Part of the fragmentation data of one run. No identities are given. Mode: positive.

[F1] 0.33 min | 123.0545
strong (>30%): 123.054
medium (5-30%): 122.098
weak (<5%): 122.992

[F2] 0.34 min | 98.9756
strong (>30%): 98.975

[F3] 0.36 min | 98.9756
strong (>30%): 98.976

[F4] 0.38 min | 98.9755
strong (>30%): 98.976
weak (<5%): 97.994 98.944

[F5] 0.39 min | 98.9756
strong (>30%): 98.976
weak (<5%): 97.970

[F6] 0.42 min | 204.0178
strong (>30%): 98.976 158.014 158.974 158.998 176.984 195.018
medium (5-30%): 95.961 116.988 121.965 128.986 131.963 132.961 140.010 141.006 143.026 144.983 147.083 150.969 155.977 159.944 159.973 162.971 162.990 163.020 164.036 174.963 174.979 175.974 177.996 180.000 180.996 181.025 186.997 187.121 194.997 200.000

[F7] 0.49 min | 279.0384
strong (>30%): 98.975 177.005 195.017
medium (5-30%): 96.995 111.970 114.969 116.965 116.988 129.985 131.003 137.963 143.002 149.026 154.030 158.010 158.998 165.992 168.975 170.972 171.004 172.926 189.007 190.005 191.977 192.978 196.020 206.995 216.982 218.000 218.940 219.013 220.007 221.805 231.962 237.025 277.209

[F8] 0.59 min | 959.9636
strong (>30%): 959.966
medium (5-30%): 80.945 83.023 167.054 209.070 250.911 386.885 422.195 518.759 552.006 579.696 712.297 765.533 787.274 811.977 834.622 860.098 921.965 922.015 957.837
weak (<5%): 324.988

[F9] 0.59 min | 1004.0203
strong (>30%): 943.993
medium (5-30%): 582.196 654.756 696.680 707.693 722.873 767.991 783.756 800.140 827.869 840.725 855.331 941.813 943.905 945.003 949.311 989.159
weak (<5%): 911.066

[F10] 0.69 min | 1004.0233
strong (>30%): 943.983 945.002
medium (5-30%): 83.020 358.998 633.768 721.710 734.651 756.553 781.548 781.698 820.802 911.726 943.921 956.622 958.738 982.531
weak (<5%): 889.836 946.036 976.037

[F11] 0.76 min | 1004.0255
strong (>30%): 943.988
medium (5-30%): 321.006 357.695 476.932 598.707 621.957 632.579 741.606 772.643 821.998 847.845 877.777 926.304 943.892 944.973 945.977 958.889
weak (<5%): 476.967 850.318

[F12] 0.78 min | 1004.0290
strong (>30%): 943.983
medium (5-30%): 362.182 757.207 773.074 796.986 814.305 836.243 870.951 910.986 912.182 921.991 943.870 944.563 944.987 946.992 948.986

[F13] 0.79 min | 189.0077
strong (>30%): 98.976 116.989 143.005 161.013 165.009 183.015 189.009
medium (5-30%): 97.968 100.991 102.010 125.010 134.997 141.957 142.961 146.006 146.993 149.958 153.008 160.042 164.983 170.003 170.968 172.985 177.976

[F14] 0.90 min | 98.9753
strong (>30%): 98.975

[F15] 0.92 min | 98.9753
strong (>30%): 98.974
weak (<5%): 98.999

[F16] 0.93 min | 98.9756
strong (>30%): 98.976
weak (<5%): 80.974

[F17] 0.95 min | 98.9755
strong (>30%): 98.975
weak (<5%): 99.044

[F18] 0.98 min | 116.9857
strong (>30%): 98.976 116.985

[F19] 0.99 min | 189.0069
strong (>30%): 98.975
medium (5-30%): 97.969 102.963 110.010 113.961 116.987 118.978 120.979 128.977 131.104 143.004 143.998 146.999 149.069 159.978 161.014 162.010 162.963 179.024 183.017 183.967

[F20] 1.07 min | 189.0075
strong (>30%): 98.975 189.008
medium (5-30%): 84.959 100.965 100.993 108.057 116.987 119.009 125.986 128.986 130.961 131.083 134.998 137.012 141.960 143.000 144.008 146.909 147.021 148.998 158.009 159.968 161.009 162.972 163.979 165.004 170.009 172.075 174.955 179.030 180.990 183.017 184.019 186.070
weak (<5%): 120.975

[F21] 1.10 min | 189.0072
strong (>30%): 98.974 189.007
medium (5-30%): 84.958 98.959 100.982 116.983 125.986 130.996 136.999 143.000 143.988 144.957 145.003 145.177 145.977 146.997 153.008 161.009 162.014 162.967 164.951 165.010 165.049 172.993 180.980 183.013

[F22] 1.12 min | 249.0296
strong (>30%): 189.009 207.017
medium (5-30%): 97.991 98.975 116.001 116.986 128.986 132.958 165.006 165.996 167.137 174.992 181.003 184.961 185.026 199.004 204.947 206.974 208.020 209.070 224.997 225.026 227.931 232.957 247.015

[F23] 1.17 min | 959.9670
strong (>30%): 959.965
medium (5-30%): 295.205 349.952 394.747 440.478 496.911 547.871 553.779 567.314 581.868 604.765 630.252 663.900 677.593 678.995 688.630 742.756 745.949 756.242 756.815 817.719 825.971 852.751 922.009
weak (<5%): 752.785

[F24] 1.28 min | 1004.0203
strong (>30%): 943.995
medium (5-30%): 84.083 351.835 362.978 386.989 501.105 505.269 508.825 508.876 629.627 714.003 715.705 741.764 755.287 782.311 785.812 790.788 842.838 866.968 944.999 946.359 946.834 971.539 985.018
weak (<5%): 397.899 585.046 944.810

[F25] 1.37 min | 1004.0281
strong (>30%): 943.987
medium (5-30%): 135.001 187.063 580.725 648.648 663.647 749.781 752.745 772.737 802.108 817.617 818.789 832.283 884.502 927.584 944.986 945.995
weak (<5%): 653.664 710.639 813.785 866.665

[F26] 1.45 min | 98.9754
strong (>30%): 98.976
weak (<5%): 74.973

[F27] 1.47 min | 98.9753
strong (>30%): 98.975
weak (<5%): 85.522

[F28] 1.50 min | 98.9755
strong (>30%): 98.975

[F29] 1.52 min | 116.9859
strong (>30%): 98.975
medium (5-30%): 88.070 116.986

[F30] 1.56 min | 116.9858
strong (>30%): 98.974 116.985
medium (5-30%): 99.041 99.975 115.055

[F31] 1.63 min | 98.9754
strong (>30%): 98.975
weak (<5%): 97.968 97.994

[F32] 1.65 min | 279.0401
strong (>30%): 98.977 158.997 177.007 189.015 195.016 237.023
medium (5-30%): 120.005 130.982 132.961 134.987 143.954 147.118 149.095 149.985 152.923 158.929 160.000 161.095 166.946 167.139 173.988 175.028 175.964 176.011 188.985 192.999 197.011 207.023 217.008 219.020 220.022 224.268 254.005 255.008 255.889 261.948

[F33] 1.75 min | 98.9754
strong (>30%): 98.975
weak (<5%): 83.086

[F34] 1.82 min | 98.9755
strong (>30%): 98.975

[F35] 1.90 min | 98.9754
strong (>30%): 98.975

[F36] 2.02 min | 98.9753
strong (>30%): 98.975

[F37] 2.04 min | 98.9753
strong (>30%): 98.975
medium (5-30%): 88.955

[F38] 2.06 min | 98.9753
strong (>30%): 98.976
weak (<5%): 97.967

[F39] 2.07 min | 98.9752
strong (>30%): 98.975
medium (5-30%): 98.701

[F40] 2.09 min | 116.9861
strong (>30%): 98.975 116.987
medium (5-30%): 106.017

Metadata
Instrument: maXis
Run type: blank
Title: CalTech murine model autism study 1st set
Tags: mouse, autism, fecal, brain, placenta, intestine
